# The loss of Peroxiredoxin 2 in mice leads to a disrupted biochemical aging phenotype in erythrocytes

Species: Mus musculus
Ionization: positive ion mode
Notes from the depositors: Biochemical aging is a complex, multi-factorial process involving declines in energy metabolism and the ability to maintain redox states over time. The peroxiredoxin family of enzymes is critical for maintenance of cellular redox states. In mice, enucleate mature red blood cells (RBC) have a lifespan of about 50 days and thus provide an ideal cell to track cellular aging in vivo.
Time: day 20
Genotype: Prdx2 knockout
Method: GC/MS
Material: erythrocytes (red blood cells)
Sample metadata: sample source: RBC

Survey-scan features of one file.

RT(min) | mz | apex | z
13.98 | 299.2 | 1.2e5 | -
13.98 | 146.7 | 1.2e5 | -
13.98 | 55.1 | 6.3e4 | -
13.99 | 326.2 | 6.6e4 | -
13.99 | 93.1 | 5.9e4 | -
14.00 | 279.9 | 6.5e4 | -
14.00 | 95.2 | 7.4e4 | -
14.01 | 148.2 | 7.3e4 | -
14.01 | 342.1 | 1.3e5 | -
14.03 | 95.0 | 6.9e4 | -
14.04 | 135.0 | 7.2e4 | -
14.04 | 146.0 | 8.2e4 | -
14.05 | 204.5 | 7.4e4 | -
14.05 | 324.9 | 6.7e4 | -
14.05 | 57.1 | 5.9e4 | -
14.05 | 149.2 | 5.8e4 | -
14.05 | 95.2 | 6.8e4 | -
14.06 | 190.6 | 9.2e4 | -
14.06 | 300.0 | 7.2e4 | -
14.06 | 280.3 | 7.1e4 | -
14.06 | 340.2 | 6.6e4 | -
14.06 | 81.1 | 5.8e4 | -
14.06 | 429.1 | 7.7e4 | 1
14.07 | 267.2 | 8.7e4 | -
14.07 | 117.1 | 7.2e4 | -
14.08 | 221.2 | 1.3e5 | -
14.08 | 251.0 | 7.0e4 | -
14.08 | 325.2 | 8.2e4 | -
14.08 | 249.2 | 7.8e4 | -
14.09 | 205.5 | 1.0e5 | -
14.09 | 429.2 | 8.0e4 | 1
14.10 | 72.5 | 2.6e5 | -
14.10 | 192.1 | 6.9e4 | -
14.10 | 74.1 | 1.1e5 | -
14.10 | 342.1 | 9.0e4 | -
14.11 | 135.2 | 6.3e4 | -
14.11 | 204.8 | 1.2e5 | -
14.11 | 128.9 | 7.4e4 | -
14.12 | 129.4 | 5.9e4 | -
14.12 | 95.3 | 7.0e4 | -
14.13 | 340.7 | 8.9e4 | -
14.13 | 102.7 | 6.0e4 | -
14.14 | 206.1 | 1.4e5 | -
14.14 | 75.7 | 8.1e4 | -
14.15 | 325.1 | 1.2e5 | -
14.15 | 267.2 | 1.0e5 | -
14.15 | 96.6 | 6.8e4 | -
14.15 | 55.1 | 5.9e4 | -
14.16 | 283.1 | 1.2e5 | -
14.16 | 191.3 | 1.2e5 | -
14.17 | 248.8 | 8.0e4 | -
14.17 | 93.1 | 6.5e4 | -
14.17 | 429.1 | 9.6e4 | -
14.18 | 327.0 | 1.1e5 | -
14.18 | 95.5 | 7.1e4 | -
14.18 | 193.1 | 1.4e5 | -
14.18 | 251.1 | 5.8e4 | -
14.18 | 221.1 | 1.4e5 | -
14.18 | 205.6 | 9.6e4 | -
14.18 | 117.0 | 6.8e4 | -
14.19 | 295.2 | 6.7e4 | 1
14.19 | 71.2 | 5.8e4 | -
14.20 | 96.9 | 7.0e4 | -
14.20 | 135.1 | 5.9e4 | -
14.20 | 267.9 | 5.8e4 | -
14.20 | 326.4 | 7.9e4 | -
14.20 | 146.1 | 6.5e4 | -
14.21 | 59.1 | 6.1e4 | -
14.22 | 129.3 | 6.0e4 | -
14.22 | 280.5 | 1.3e5 | -
14.23 | 267.1 | 1.0e5 | -
14.23 | 343.1 | 8.3e4 | -
14.23 | 96.1 | 1.4e5 | -
14.23 | 205.7 | 9.7e4 | -
14.23 | 131.1 | 8.2e4 | -
14.24 | 221.2 | 1.3e5 | -
14.24 | 77.0 | 7.3e4 | -
14.24 | 119.0 | 7.2e4 | -
14.25 | 163.0 | 7.0e4 | -
14.25 | 96.9 | 8.4e4 | -
14.25 | 340.5 | 1.1e5 | -
14.25 | 222.2 | 5.9e4 | -
14.26 | 129.1 | 8.8e4 | -
14.27 | 177.0 | 6.7e4 | -
14.27 | 339.9 | 5.7e4 | -
14.27 | 280.4 | 9.9e4 | -
14.28 | 55.1 | 7.4e4 | -
14.28 | 93.1 | 6.1e4 | -
14.29 | 103.0 | 6.3e4 | -
14.30 | 204.9 | 8.9e4 | -
14.30 | 179.2 | 6.1e4 | -
14.31 | 280.4 | 1.2e5 | -
14.32 | 145.9 | 8.1e4 | -
14.32 | 145.3 | 5.7e4 | -
14.32 | 205.4 | 1.2e5 | -
14.32 | 265.1 | 8.5e4 | -
14.34 | 190.2 | 8.1e4 | -
14.34 | 117.1 | 6.3e4 | -
14.35 | 249.1 | 9.2e4 | 1
14.35 | 163.1 | 9.1e4 | -
